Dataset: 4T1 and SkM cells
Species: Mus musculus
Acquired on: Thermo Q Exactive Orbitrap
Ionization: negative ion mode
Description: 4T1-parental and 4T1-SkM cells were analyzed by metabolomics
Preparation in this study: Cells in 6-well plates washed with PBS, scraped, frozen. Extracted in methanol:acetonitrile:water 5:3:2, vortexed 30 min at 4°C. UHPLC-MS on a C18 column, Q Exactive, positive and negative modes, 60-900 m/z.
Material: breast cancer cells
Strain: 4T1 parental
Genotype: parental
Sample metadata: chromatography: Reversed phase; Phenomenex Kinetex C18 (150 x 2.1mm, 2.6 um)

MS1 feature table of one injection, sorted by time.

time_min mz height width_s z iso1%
1.95 836.543 6.1e3 6 - -
1.95 295.086 7.7e4 11 - -
1.95 118.926 6.3e4 9 - -
1.95 255.233 6.1e4 14 1 16
1.95 321.211 4.9e4 1 - -
1.95 257.176 4.4e4 2 - -
1.95 417.211 4.3e4 2 - -
1.95 379.249 3.4e4 2 - -
1.95 268.192 2.6e4 5 - -
1.95 844.608 1.2e4 6 1 49
1.95 359.263 1.2e4 10 - -
1.95 165.055 1.1e4 3 - -
1.95 371.226 8.3e3 8 - -
1.95 343.268 8.0e3 6 - -
1.95 503.163 7.8e3 14 - -
1.95 227.129 7.4e3 5 - -
1.95 422.150 7.1e3 9 - -
1.96 357.123 8.7e4 10 1 21
1.96 389.275 7.5e4 19 1 24
1.96 804.577 5.8e4 9 1 41
1.96 405.268 5.1e4 12 - -
1.96 157.900 4.0e4 8 - -
1.96 391.289 3.7e4 29 1 25
1.96 403.252 3.1e4 12 1 23
1.96 311.118 1.8e4 8 - -
1.96 859.692 1.7e4 7 1 56
1.96 357.247 1.6e4 9 - -
1.96 92.927 1.6e4 7 - -
1.96 524.299 1.6e4 3 - -
1.96 343.107 1.6e4 9 - -
1.96 792.576 1.3e4 7 - -
1.96 105.959 1.2e4 14 - -
1.96 341.091 1.1e4 11 - -
1.96 253.217 1.1e4 10 - -
1.96 489.213 9.8e3 3 - -
1.96 332.174 9.8e3 2 - -
1.96 129.975 9.5e3 14 - -
1.96 413.166 9.1e3 20 - -
1.96 248.582 9.0e3 5 - -
1.96 322.224 8.5e3 6 - -
